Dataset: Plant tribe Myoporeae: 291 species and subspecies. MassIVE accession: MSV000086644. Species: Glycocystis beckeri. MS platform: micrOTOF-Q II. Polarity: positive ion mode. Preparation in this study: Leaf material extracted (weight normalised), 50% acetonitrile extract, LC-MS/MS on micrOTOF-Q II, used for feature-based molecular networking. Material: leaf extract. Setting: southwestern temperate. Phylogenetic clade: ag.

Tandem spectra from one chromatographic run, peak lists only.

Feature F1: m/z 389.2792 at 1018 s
117.0547 (100), 353.2672 (25), 135.1163 (12), 311.2567 (11), 105.0309 (11), 219.2085 (11), 83.0854 (10), 167.0343 (9), 121.1006 (9), 97.0998 (7), 81.0706 (6), 237.2214 (6), 95.0838 (6), 354.2717 (6), 97.0646 (5), 123.1152 (5), 93.0693 (5), 118.0573 (4), 69.0703 (4), 149.1283 (4), 137.1319 (4), 107.0861 (4)

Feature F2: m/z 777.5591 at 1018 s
117.0545 (100), 353.2660 (82), 371.2771 (24), 354.2695 (17), 255.2303 (10), 389.2843 (7), 372.2773 (5), 118.0574 (4), 135.0634 (3), 311.2584 (3), 237.2237 (3), 355.2757 (2), 256.2298 (2)

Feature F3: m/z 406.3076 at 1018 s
117.0539 (100), 353.2701 (36), 354.2694 (13), 311.2576 (9), 118.0571 (9), 121.1032 (8), 219.2113 (8), 135.1142 (7), 237.2217 (5), 123.1158 (4), 81.0686 (4), 97.0981 (4), 83.0859 (3), 95.0853 (3), 220.2152 (3), 312.2566 (2), 109.0992 (2), 97.0649 (2)

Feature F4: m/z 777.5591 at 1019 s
117.0546 (100), 353.2682 (63), 371.2776 (25), 354.2734 (14), 255.2317 (7), 389.2889 (7), 372.2803 (6), 118.0590 (5), 237.2180 (3), 311.2645 (3), 135.0642 (3), 390.2903 (2)

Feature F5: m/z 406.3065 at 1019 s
117.0545 (100), 353.2686 (32), 311.2570 (12), 219.2108 (11), 354.2673 (8), 237.2204 (7), 118.0585 (6), 121.1019 (4), 137.1336 (4), 135.1159 (4), 149.1304 (3), 97.1040 (3), 312.2601 (3), 97.0632 (2), 354.3385 (2)

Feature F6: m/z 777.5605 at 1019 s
117.0546 (100), 353.2672 (63), 371.2780 (24), 354.2711 (13), 255.2313 (8), 389.2847 (5), 372.2794 (5), 118.0583 (5), 311.2540 (4), 390.2940 (3), 237.2201 (2)

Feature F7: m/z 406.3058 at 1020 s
117.0542 (100), 353.2686 (32), 311.2594 (13), 219.2123 (10), 118.0580 (8), 354.2704 (8), 121.1011 (7), 237.2200 (7), 135.1163 (4), 81.0711 (3), 95.0869 (3), 135.0642 (3), 149.1352 (3), 83.0831 (3), 107.0855 (2), 312.2655 (2)

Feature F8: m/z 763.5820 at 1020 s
117.0546 (100), 353.2665 (54), 357.2994 (41), 371.2839 (15), 358.2986 (14), 354.2698 (12), 265.2525 (10), 255.2314 (8), 389.2842 (7), 118.0576 (7), 372.2807 (5), 358.3610 (5), 339.2915 (5), 375.3116 (4), 311.2610 (3), 390.2931 (2), 376.3135 (2)

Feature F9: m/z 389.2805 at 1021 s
117.0541 (100), 167.0334 (58), 105.0338 (39), 353.2645 (16), 219.2077 (16), 135.1168 (13), 311.2560 (12), 121.1010 (10), 95.0861 (9), 237.2219 (8), 81.0704 (6), 107.0865 (6), 83.0846 (6), 354.2676 (6), 118.0576 (5), 97.1016 (5), 111.0781 (4), 97.0643 (4), 149.1369 (4), 77.0380 (4), 220.2125 (4), 69.0699 (3)

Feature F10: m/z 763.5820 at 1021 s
117.0539 (100), 357.3015 (45), 353.2678 (44), 371.2788 (16), 358.3001 (12), 354.2674 (11), 255.2286 (8), 265.2521 (6), 389.2822 (5), 118.0609 (4), 372.2833 (4), 339.2928 (4), 311.2576 (3), 375.3118 (2), 237.2234 (2)

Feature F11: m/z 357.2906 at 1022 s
83.0850 (100), 95.0854 (89), 121.1016 (84), 81.0693 (69), 69.0695 (66), 97.1002 (60), 135.1175 (56), 247.2389 (47), 97.0633 (42), 67.0544 (41), 109.1022 (40), 149.1324 (39), 107.0849 (36), 93.0697 (35), 71.0864 (29), 265.2577 (26), 111.1159 (26), 339.2892 (23), 129.0540 (23), 79.0536 (22), 111.0792 (20), 85.1015 (19)

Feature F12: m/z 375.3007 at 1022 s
247.2423 (100), 121.1011 (90), 135.1169 (85), 95.0852 (66), 265.2515 (65), 83.0851 (53), 97.1013 (51), 81.0700 (47), 149.1338 (47), 109.0988 (33), 69.0698 (29), 67.0534 (28), 339.2899 (28), 93.0693 (26), 111.1156 (25), 107.0857 (23), 123.1167 (23), 111.0810 (22), 266.2535 (19), 85.1017 (18), 79.0526 (17), 248.2425 (17)

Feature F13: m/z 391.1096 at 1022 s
167.0342 (100), 105.0329 (70), 117.0542 (53), 265.2505 (15), 121.1006 (12), 135.1174 (11), 247.2425 (9), 95.0864 (9), 391.1154 (8), 168.0359 (8), 353.2697 (8), 107.0827 (7), 97.1005 (7), 376.2609 (6), 77.0371 (5), 83.0882 (5), 109.1006 (5), 219.2061 (5), 266.2536 (5), 311.2570 (4), 123.1166 (4), 354.2652 (4)

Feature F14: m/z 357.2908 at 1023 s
121.1015 (100), 135.1168 (93), 83.0856 (90), 95.0847 (76), 69.0691 (72), 247.2393 (70), 97.1007 (67), 81.0695 (60), 109.1013 (48), 265.2523 (48), 67.0545 (42), 107.0845 (41), 149.1313 (41), 97.0648 (40), 111.1166 (34), 71.0847 (31), 111.0807 (28), 339.2881 (26), 93.0693 (24), 129.0546 (22), 85.0996 (21), 163.1494 (18)

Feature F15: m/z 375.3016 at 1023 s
121.1007 (100), 247.2413 (100), 265.2524 (87), 135.1172 (80), 83.0851 (69), 95.0846 (56), 81.0693 (51), 109.1007 (46), 149.1317 (46), 69.0698 (46), 97.1033 (40), 339.2932 (37), 248.2433 (37), 107.0850 (28), 111.0809 (28), 163.1472 (21), 177.1671 (20), 97.0653 (20), 122.1047 (19), 111.1163 (19), 151.1485 (19), 99.0817 (17)

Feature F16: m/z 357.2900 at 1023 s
95.0860 (100), 121.1008 (95), 135.1161 (86), 83.0853 (83), 69.0694 (79), 81.0697 (76), 97.1022 (61), 109.1012 (45), 93.0674 (43), 247.2406 (38), 67.0532 (37), 97.0656 (34), 265.2528 (32), 129.0526 (32), 339.2864 (31), 107.0856 (31), 71.0861 (30), 149.1319 (25), 85.1010 (25), 79.0539 (23), 111.1166 (23), 111.0814 (22)

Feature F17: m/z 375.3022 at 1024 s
247.2423 (100), 121.1008 (91), 95.0850 (80), 265.2510 (63), 135.1168 (59), 83.0857 (54), 81.0700 (43), 97.1013 (43), 109.1017 (41), 149.1321 (39), 111.1148 (30), 339.2878 (29), 69.0691 (29), 107.0873 (26), 67.0555 (23), 248.2425 (21), 123.1164 (19), 97.0643 (17), 93.0688 (17), 79.0534 (15), 111.0802 (15), 137.1302 (14)

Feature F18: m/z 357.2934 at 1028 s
95.0854 (100), 83.0849 (96), 121.1006 (92), 97.1003 (86), 103.0384 (83), 69.0691 (80), 129.0543 (79), 81.0694 (71), 97.0641 (59), 135.1167 (57), 107.0839 (55), 111.1166 (46), 339.2871 (43), 149.1331 (41), 109.1012 (40), 247.2414 (39), 71.0855 (35), 67.0527 (31), 93.0723 (27), 85.1027 (26), 163.1512 (24), 265.2497 (24)

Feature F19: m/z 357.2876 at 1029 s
83.0850 (100), 69.0698 (94), 121.1003 (93), 97.1014 (92), 103.0391 (91), 95.0857 (86), 129.0559 (82), 81.0686 (82), 135.1157 (75), 67.0545 (60), 97.0645 (59), 109.1010 (48), 107.0875 (48), 85.1014 (39), 339.2903 (37), 93.0694 (36), 71.0843 (35), 123.1173 (35), 111.0801 (34), 111.1171 (33), 149.1322 (32), 247.2456 (31)

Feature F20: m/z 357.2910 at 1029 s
83.0850 (100), 129.0545 (85), 121.1014 (84), 95.0863 (79), 103.0392 (77), 69.0697 (70), 81.0692 (68), 97.1015 (67), 135.1172 (64), 109.1017 (45), 71.0858 (36), 149.1328 (35), 67.0543 (35), 85.1005 (33), 97.0659 (33), 247.2375 (31), 339.2909 (29), 111.1164 (29), 93.0684 (29), 107.0858 (26), 79.0546 (24), 111.0793 (24)

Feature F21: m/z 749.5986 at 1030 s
357.2972 (100), 358.3026 (22), 265.2469 (15), 283.2663 (7), 359.3059 (4), 339.2859 (4), 375.3023 (2)

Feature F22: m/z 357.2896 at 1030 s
83.0847 (100), 129.0546 (91), 121.1013 (83), 95.0853 (63), 135.1176 (62), 69.0697 (61), 97.1009 (61), 103.0396 (54), 81.0695 (52), 109.1007 (42), 107.0854 (37), 67.0534 (35), 93.0696 (34), 71.0851 (34), 247.2426 (33), 339.2882 (32), 97.0645 (30), 111.1151 (30), 149.1324 (26), 79.0538 (24), 265.2516 (21), 85.1000 (20)

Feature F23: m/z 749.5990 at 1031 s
357.3012 (100), 358.3050 (27), 265.2560 (10), 283.2568 (6), 283.3555 (3), 339.2905 (3), 359.3094 (3), 283.2956 (3), 185.1737 (2), 266.2436 (2), 340.3023 (2)

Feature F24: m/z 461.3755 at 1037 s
171.1372 (100), 153.1260 (29), 172.1408 (18), 135.1168 (18), 189.1502 (14), 107.0865 (11), 85.0645 (10), 123.1122 (10), 95.0855 (10), 69.0693 (8), 97.0639 (8), 111.0856 (7), 109.1000 (6), 99.0790 (6), 141.1304 (6), 219.2077 (6), 129.0886 (5), 81.0669 (4), 125.1026 (4), 83.0553 (4), 237.2337 (4), 137.1311 (4)

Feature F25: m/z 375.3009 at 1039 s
121.1015 (100), 247.2423 (94), 135.1163 (83), 95.0844 (70), 81.0698 (51), 83.0860 (50), 265.2515 (50), 149.1315 (46), 69.0706 (45), 109.0998 (42), 105.0328 (39), 107.0851 (39), 97.1019 (32), 97.0644 (32), 111.1164 (27), 248.2470 (27), 163.1498 (25), 123.1190 (24), 111.0793 (23), 137.1315 (22), 151.1509 (21), 93.0704 (21)

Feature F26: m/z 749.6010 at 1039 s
357.2992 (100), 358.3033 (22), 265.2520 (17), 283.2624 (11), 339.2879 (5), 375.3093 (5), 266.2536 (5), 247.2402 (2), 284.2657 (2), 340.2900 (2)

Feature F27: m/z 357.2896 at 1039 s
121.1011 (100), 83.0853 (90), 95.0848 (87), 135.1176 (83), 81.0698 (72), 97.1012 (72), 103.0383 (67), 69.0697 (66), 129.0549 (63), 247.2402 (46), 109.1001 (45), 97.0644 (39), 111.1159 (37), 149.1315 (36), 93.0705 (36), 339.2888 (33), 71.0860 (32), 67.0546 (31), 85.1002 (30), 107.0851 (28), 111.0800 (27), 123.1174 (24)

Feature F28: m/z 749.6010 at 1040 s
357.2989 (100), 358.3007 (21), 265.2517 (14), 283.2621 (8), 339.2874 (4), 375.3115 (4), 266.2563 (3), 359.3062 (2)

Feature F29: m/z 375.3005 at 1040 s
121.1015 (100), 247.2435 (94), 135.1169 (85), 95.0858 (79), 81.0695 (65), 265.2514 (62), 107.0846 (60), 83.0850 (58), 149.1334 (57), 109.1023 (45), 97.1020 (42), 69.0705 (37), 97.0631 (34), 111.1125 (31), 163.1469 (31), 248.2479 (27), 85.1004 (26), 339.2856 (25), 105.0330 (24), 93.0714 (23), 123.1176 (23), 71.0842 (22)

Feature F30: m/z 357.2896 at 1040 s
121.1014 (100), 135.1163 (94), 83.0853 (92), 95.0851 (88), 97.1010 (79), 69.0697 (76), 81.0699 (64), 129.0545 (63), 103.0389 (62), 247.2428 (46), 149.1320 (44), 109.1007 (44), 107.0849 (44), 67.0545 (44), 93.0699 (39), 97.0651 (35), 111.1162 (34), 71.0856 (32), 339.2881 (31), 85.1010 (27), 123.1172 (26), 79.0544 (26)

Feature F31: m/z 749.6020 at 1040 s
357.2988 (100), 358.3019 (21), 265.2520 (14), 283.2621 (9), 339.2880 (5), 375.3094 (4), 266.2567 (3), 359.3060 (2), 247.2414 (2)

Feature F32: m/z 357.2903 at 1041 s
121.1019 (100), 83.0854 (85), 95.0854 (82), 69.0692 (75), 135.1168 (74), 81.0700 (69), 97.1010 (66), 129.0553 (54), 103.0388 (52), 109.1016 (45), 247.2414 (44), 97.0645 (40), 67.0538 (38), 107.0860 (35), 149.1334 (35), 339.2897 (32), 71.0852 (31), 93.0696 (29), 85.1011 (27), 111.1171 (26), 111.0804 (22), 79.0539 (21)

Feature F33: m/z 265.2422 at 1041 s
69.0689 (100), 95.0855 (73), 121.1021 (63), 83.0856 (60), 81.0695 (56), 97.1014 (40), 79.0532 (34), 67.0547 (34), 93.0698 (34), 135.1161 (30), 97.0644 (29), 109.1002 (27), 111.0811 (26), 107.0829 (23), 111.1150 (15), 91.0523 (9), 71.0857 (9), 137.1323 (9), 136.1204 (9), 149.1351 (9), 80.0555 (9), 82.0760 (6)

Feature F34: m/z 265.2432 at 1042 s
69.0692 (100), 83.0849 (92), 81.0697 (91), 95.0868 (70), 67.0549 (67), 121.1018 (65), 97.1007 (61), 93.0699 (58), 135.1151 (52), 79.0545 (46), 109.1024 (39), 107.0866 (37), 97.0646 (27), 111.0790 (25), 247.2409 (21), 111.1184 (17), 165.1727 (16), 85.1025 (15), 149.1325 (14), 71.0849 (13), 99.0799 (12), 96.0880 (11)

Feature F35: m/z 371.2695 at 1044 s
129.0536 (100), 311.2565 (61), 83.0831 (53), 97.1017 (46), 81.0703 (40), 135.1173 (35), 69.0704 (33), 95.0853 (30), 121.1017 (29), 123.1169 (26), 67.0535 (21), 107.0825 (20), 219.2100 (19), 109.1027 (18), 237.2207 (16), 97.0660 (15), 149.1343 (15), 71.0854 (15), 312.2681 (14), 220.2129 (13), 137.1341 (11), 73.0276 (11)

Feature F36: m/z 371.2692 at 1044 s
129.0545 (100), 311.2580 (51), 83.0854 (46), 121.1017 (41), 97.1013 (37), 135.1160 (36), 81.0696 (34), 69.0708 (29), 95.0850 (27), 219.2110 (24), 97.0649 (23), 109.1021 (21), 67.0558 (20), 107.0863 (19), 111.1150 (18), 149.1328 (18), 71.0850 (16), 93.0687 (16), 237.2210 (15), 111.0809 (14), 312.2598 (14), 73.0283 (12)

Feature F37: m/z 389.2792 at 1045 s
237.2211 (100), 219.2105 (80), 121.1018 (68), 311.2546 (46), 135.1173 (44), 95.0855 (29), 83.0856 (25), 149.1321 (24), 81.0692 (23), 109.1004 (21), 107.0846 (20), 137.1326 (19), 97.1004 (17), 93.0682 (17), 265.2528 (16), 111.0796 (15), 97.0672 (14), 220.2168 (14), 163.1460 (13), 123.1174 (12), 69.0691 (12), 247.2459 (12)

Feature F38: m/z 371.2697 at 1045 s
129.0547 (100), 311.2574 (54), 83.0855 (47), 121.1017 (42), 97.1013 (41), 81.0696 (38), 135.1165 (36), 69.0695 (35), 95.0854 (31), 219.2108 (23), 109.1021 (18), 149.1332 (18), 67.0542 (16), 123.1167 (16), 237.2212 (15), 107.0855 (15), 97.0655 (15), 93.0696 (14), 111.1164 (14), 312.2633 (13), 71.0852 (10), 73.0280 (10)

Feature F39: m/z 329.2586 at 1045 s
121.1009 (100), 135.1164 (77), 95.0862 (73), 83.0849 (62), 81.0696 (60), 219.2130 (54), 237.2181 (37), 69.0697 (36), 107.0855 (34), 93.0696 (32), 67.0550 (30), 97.1013 (30), 149.1329 (28), 123.1150 (26), 97.0645 (25), 109.1021 (21), 79.0550 (19), 111.0806 (19), 137.1324 (18), 125.0953 (13), 71.0862 (12), 163.1475 (12)

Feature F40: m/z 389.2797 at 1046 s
237.2216 (100), 219.2113 (86), 121.1015 (51), 135.1171 (48), 311.2563 (39), 95.0853 (29), 81.0694 (28), 109.1005 (23), 123.1181 (23), 83.0850 (22), 149.1342 (19), 220.2119 (18), 97.0641 (17), 97.1016 (16), 137.1332 (16), 107.0855 (16), 93.0692 (15), 238.2267 (15), 67.0537 (12), 111.0806 (12), 69.0693 (12), 312.2620 (11)

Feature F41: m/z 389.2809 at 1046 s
237.2209 (100), 219.2109 (83), 135.1159 (63), 121.1007 (57), 311.2570 (52), 123.1170 (31), 97.1009 (27), 95.0856 (27), 81.0696 (26), 83.0853 (25), 220.2143 (23), 137.1324 (20), 149.1338 (20), 238.2218 (18), 69.0693 (17), 97.0646 (17), 67.0546 (17), 109.1009 (16), 163.1459 (13), 111.0819 (13), 312.2643 (11), 255.2335 (11)

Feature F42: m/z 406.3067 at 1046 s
237.2206 (100), 219.2103 (74), 311.2574 (39), 121.1012 (31), 135.1176 (23), 238.2224 (17), 123.1181 (16), 95.0853 (15), 81.0702 (14), 149.1344 (14), 137.1321 (14), 220.2155 (11), 255.2310 (11), 97.1014 (11), 329.2660 (11), 312.2631 (10), 371.2846 (10), 109.1012 (10), 83.0852 (10), 163.1464 (10), 107.0846 (9), 97.0661 (7)

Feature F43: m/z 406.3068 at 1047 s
237.2211 (100), 219.2116 (71), 311.2585 (42), 135.1167 (30), 121.1019 (26), 123.1167 (19), 238.2255 (18), 149.1315 (15), 95.0851 (15), 83.0854 (13), 220.2133 (13), 81.0703 (13), 312.2606 (12), 137.1336 (12), 109.1001 (12), 255.2340 (12), 97.1007 (11), 329.2678 (10), 107.0838 (9), 163.1471 (8), 97.0642 (7), 371.2793 (7)

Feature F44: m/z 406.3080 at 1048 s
237.2204 (100), 219.2108 (73), 311.2590 (54), 121.1013 (34), 135.1167 (31), 81.0684 (18), 220.2148 (17), 137.1322 (16), 255.2329 (16), 238.2241 (16), 123.1188 (15), 95.0848 (14), 149.1319 (13), 109.1017 (13), 97.1009 (13), 83.0862 (12), 312.2597 (12), 97.0639 (10), 163.1461 (10), 371.2809 (10), 329.2728 (9), 107.0862 (8)

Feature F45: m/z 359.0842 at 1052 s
105.0335 (100), 83.0858 (29), 69.0691 (25), 81.0687 (24), 121.0982 (20), 95.0865 (19), 135.1156 (18), 97.1015 (14), 149.1309 (13), 93.0683 (13), 109.1011 (12), 77.0394 (11), 129.0587 (10), 85.1006 (10), 107.0885 (9), 265.2573 (9), 67.0535 (8), 97.0623 (8), 70.0727 (8), 247.2348 (7), 103.0432 (7), 111.1189 (6)

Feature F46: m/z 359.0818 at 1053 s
105.0333 (100), 83.0853 (22), 95.0820 (19), 69.0680 (16), 81.0716 (14), 97.1013 (14), 129.0544 (13), 109.1035 (13), 97.0652 (12), 103.0393 (12), 77.0364 (11), 121.1003 (10), 106.0363 (9), 265.2539 (7), 98.1034 (7), 135.1189 (7), 71.0854 (6), 339.3503 (6), 111.0824 (6), 111.1187 (6), 247.2445 (6), 149.1338 (6)

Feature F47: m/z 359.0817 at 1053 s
105.0341 (100), 106.0395 (12), 81.0696 (12), 121.1004 (11), 77.0375 (10), 95.0843 (10), 69.0696 (10), 83.0867 (9), 103.0409 (8), 339.2884 (8), 111.1144 (7), 97.1014 (7), 266.2658 (6), 149.1355 (6), 97.0639 (6), 93.0705 (5), 109.1017 (5), 129.0528 (5), 135.1162 (5), 86.1041 (5), 247.2428 (4), 57.0337 (4)

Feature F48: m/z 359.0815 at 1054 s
105.0334 (100), 121.1012 (11), 69.0694 (11), 129.0566 (10), 83.0855 (9), 135.1147 (9), 106.0380 (8), 95.0863 (7), 103.0418 (6), 77.0395 (5), 109.1071 (5), 81.0697 (4), 341.2817 (4), 111.0877 (4), 93.0703 (4), 111.1165 (4), 122.1002 (4), 97.1029 (4), 339.2943 (4), 340.3333 (3), 151.1449 (3), 67.0566 (3)

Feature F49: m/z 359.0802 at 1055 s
105.0332 (100), 83.0859 (10), 69.0687 (9), 106.0340 (7), 121.1032 (7), 247.2411 (6), 97.0996 (6), 135.1165 (6), 95.0909 (5), 97.0724 (5), 129.0547 (5), 111.1202 (4), 81.0692 (4), 339.2914 (4), 103.0382 (4), 71.0849 (4), 107.0858 (4), 77.0392 (3), 79.0556 (3), 109.0986 (3), 339.2411 (3), 85.0985 (3)

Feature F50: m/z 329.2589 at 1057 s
121.1010 (100), 135.1174 (72), 81.0703 (58), 95.0852 (50), 83.0853 (48), 219.2116 (47), 69.0696 (41), 97.1020 (39), 97.0646 (36), 67.0542 (36), 107.0855 (36), 93.0703 (35), 79.0543 (27), 149.1332 (25), 123.1151 (23), 237.2206 (19), 109.1019 (18), 111.0820 (17), 137.1314 (13), 71.0855 (12), 220.2136 (11), 125.0979 (11)

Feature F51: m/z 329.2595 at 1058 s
121.1008 (100), 135.1167 (68), 81.0696 (55), 95.0859 (50), 83.0855 (45), 219.2126 (42), 97.1013 (41), 69.0694 (41), 67.0543 (37), 93.0700 (33), 107.0859 (33), 97.0643 (31), 149.1325 (27), 109.1008 (21), 79.0541 (20), 237.2216 (19), 123.1170 (17), 111.0797 (16), 71.0852 (13), 137.1333 (13), 111.1162 (12), 122.1043 (9)

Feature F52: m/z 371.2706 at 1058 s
129.0546 (100), 311.2576 (61), 83.0852 (57), 97.1012 (52), 121.1012 (42), 95.0854 (36), 81.0696 (36), 69.0693 (35), 135.1167 (35), 219.2109 (22), 97.0648 (20), 237.2202 (19), 109.1010 (18), 149.1322 (17), 107.0854 (17), 67.0542 (17), 123.1166 (16), 93.0698 (16), 111.1160 (16), 312.2618 (14), 71.0858 (13), 111.0793 (12)

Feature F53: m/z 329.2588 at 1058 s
121.1019 (100), 135.1170 (68), 81.0701 (66), 83.0853 (61), 95.0854 (54), 219.2102 (49), 97.1012 (48), 69.0691 (45), 67.0543 (37), 107.0863 (36), 93.0704 (35), 97.0647 (33), 109.1009 (29), 149.1331 (28), 237.2207 (26), 123.1173 (25), 79.0541 (24), 111.0803 (19), 137.1328 (18), 163.1496 (14), 71.0840 (13), 111.1169 (11)

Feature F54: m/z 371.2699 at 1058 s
129.0546 (100), 311.2574 (60), 83.0855 (53), 97.1014 (39), 121.1015 (39), 95.0854 (33), 81.0695 (32), 69.0697 (30), 135.1173 (30), 219.2107 (19), 97.0642 (18), 109.1013 (17), 237.2219 (17), 67.0545 (17), 149.1330 (16), 107.0859 (15), 93.0698 (15), 111.1162 (14), 123.1168 (13), 312.2608 (13), 71.0853 (12), 111.0800 (11)

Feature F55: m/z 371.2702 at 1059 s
129.0546 (100), 311.2568 (61), 83.0853 (52), 97.1011 (37), 121.1012 (37), 81.0697 (36), 69.0701 (35), 135.1170 (35), 95.0849 (34), 219.2113 (22), 97.0647 (20), 109.1016 (17), 107.0852 (17), 67.0544 (17), 237.2213 (16), 149.1326 (15), 93.0702 (15), 123.1168 (15), 111.1166 (14), 312.2617 (13), 71.0852 (13), 111.0795 (11)

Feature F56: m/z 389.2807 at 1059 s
219.2104 (100), 237.2211 (84), 121.1008 (60), 135.1169 (49), 311.2584 (32), 81.0698 (25), 95.0854 (24), 137.1321 (23), 123.1173 (22), 83.0851 (21), 149.1324 (21), 97.1016 (19), 107.0853 (17), 220.2144 (17), 109.1015 (17), 238.2244 (14), 97.0646 (14), 67.0536 (12), 69.0692 (11), 111.0802 (9), 163.1480 (9), 93.0695 (9)

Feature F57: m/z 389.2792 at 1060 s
219.2108 (100), 237.2212 (84), 121.1013 (57), 135.1167 (49), 311.2574 (31), 81.0694 (24), 95.0854 (22), 97.1009 (20), 83.0854 (20), 123.1171 (19), 137.1328 (18), 149.1331 (17), 220.2138 (17), 109.1012 (15), 107.0859 (15), 238.2239 (14), 97.0649 (14), 67.0541 (11), 69.0697 (11), 93.0697 (10), 111.0800 (8), 163.1484 (8)

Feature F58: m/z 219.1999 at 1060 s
79.0538 (100), 93.0701 (95), 121.1014 (86), 107.0856 (49), 67.0543 (46), 81.0695 (44), 135.1174 (39), 95.0850 (31), 91.0548 (13), 109.1020 (13), 69.0699 (10), 80.0624 (9), 134.1079 (7), 122.1132 (7), 94.0716 (7), 119.0850 (6), 136.1171 (6), 108.1007 (6), 77.0440 (6), 97.1036 (5), 149.1349 (5), 82.0742 (4)

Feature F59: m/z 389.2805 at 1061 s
219.2108 (100), 237.2209 (83), 121.1012 (59), 135.1168 (48), 311.2585 (31), 81.0697 (24), 95.0857 (23), 149.1327 (22), 123.1171 (21), 137.1321 (21), 83.0854 (19), 97.1012 (19), 109.1012 (18), 220.2137 (17), 107.0856 (17), 238.2254 (14), 97.0648 (13), 67.0544 (12), 93.0694 (11), 163.1479 (11), 111.0801 (11), 69.0694 (11)

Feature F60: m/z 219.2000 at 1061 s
79.0536 (100), 93.0704 (94), 121.1013 (54), 67.0538 (47), 107.0852 (46), 135.1159 (40), 81.0692 (34), 95.0852 (29), 91.0544 (15), 77.0378 (15), 69.0701 (12), 123.1162 (8), 80.0579 (7), 109.0995 (7), 149.1414 (6), 65.0395 (5), 122.1090 (5), 83.0827 (5), 97.1058 (4), 94.0732 (4), 108.0886 (4), 136.1205 (4)
